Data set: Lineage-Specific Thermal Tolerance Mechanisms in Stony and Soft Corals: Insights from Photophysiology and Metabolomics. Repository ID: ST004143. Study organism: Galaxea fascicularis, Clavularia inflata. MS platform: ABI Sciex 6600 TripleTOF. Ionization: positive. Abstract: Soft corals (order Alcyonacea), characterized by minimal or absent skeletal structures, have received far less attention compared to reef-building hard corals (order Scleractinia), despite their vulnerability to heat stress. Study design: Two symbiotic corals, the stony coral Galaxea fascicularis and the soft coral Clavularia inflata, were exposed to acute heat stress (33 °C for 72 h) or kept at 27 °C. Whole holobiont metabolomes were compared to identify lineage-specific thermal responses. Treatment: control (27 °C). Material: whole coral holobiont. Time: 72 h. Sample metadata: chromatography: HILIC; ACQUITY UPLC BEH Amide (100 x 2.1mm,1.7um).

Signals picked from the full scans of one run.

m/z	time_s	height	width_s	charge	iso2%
441.369	145	2.7e6	5	-	-
629.545	145	2.2e6	9	-	-
140.082	145	1.6e6	32	-	-
766.691	146	2.8e6	5	-	-
766.535	146	2.5e6	9	-	-
808.578	146	1.6e6	9	-	-
739.626	146	1.5e6	5	-	-
844.604	147	1.5e7	5	1	19
832.592	147	9.6e6	5	1	57
760.577	147	2.9e6	3	-	-
752.676	147	2.2e6	5	-	-
863.573	147	1.9e6	3	-	-
888.597	147	1.7e6	4	1	-
464.337	147	1.4e6	9	-	-
370.161	147	1.2e6	3	-	-
156.149	147	1.2e7	3	-	-
841.652	147	3.3e6	8	-	-
388.296	147	2.7e6	3	-	-
88.112	147	2.2e6	18	-	-
748.570	147	2.1e6	3	-	-
378.129	147	1.7e6	7	-	-
285.221	147	1.7e6	7	-	-
983.561	147	1.5e6	7	-	-
637.473	147	1.4e6	9	-	-
738.660	148	9.4e6	7	1	-
784.648	148	8.6e6	5	1	-
786.660	148	7.0e6	5	1	-
557.356	148	7.0e6	3	-	-
552.341	148	4.6e6	4	-	-
440.348	148	4.4e6	3	-	-
413.337	148	4.3e6	3	-	-
772.649	148	4.1e6	5	1	-
826.636	148	2.6e6	4	-	-
90.291	148	2.5e6	3	-	-
774.662	148	2.3e6	5	-	-
151.098	148	1.4e6	15	-	-
429.186	148	1.3e6	8	-	-
213.113	148	1.2e6	6	-	-
744.614	149	1.6e7	7	1	-
746.629	149	1.5e7	5	1	15
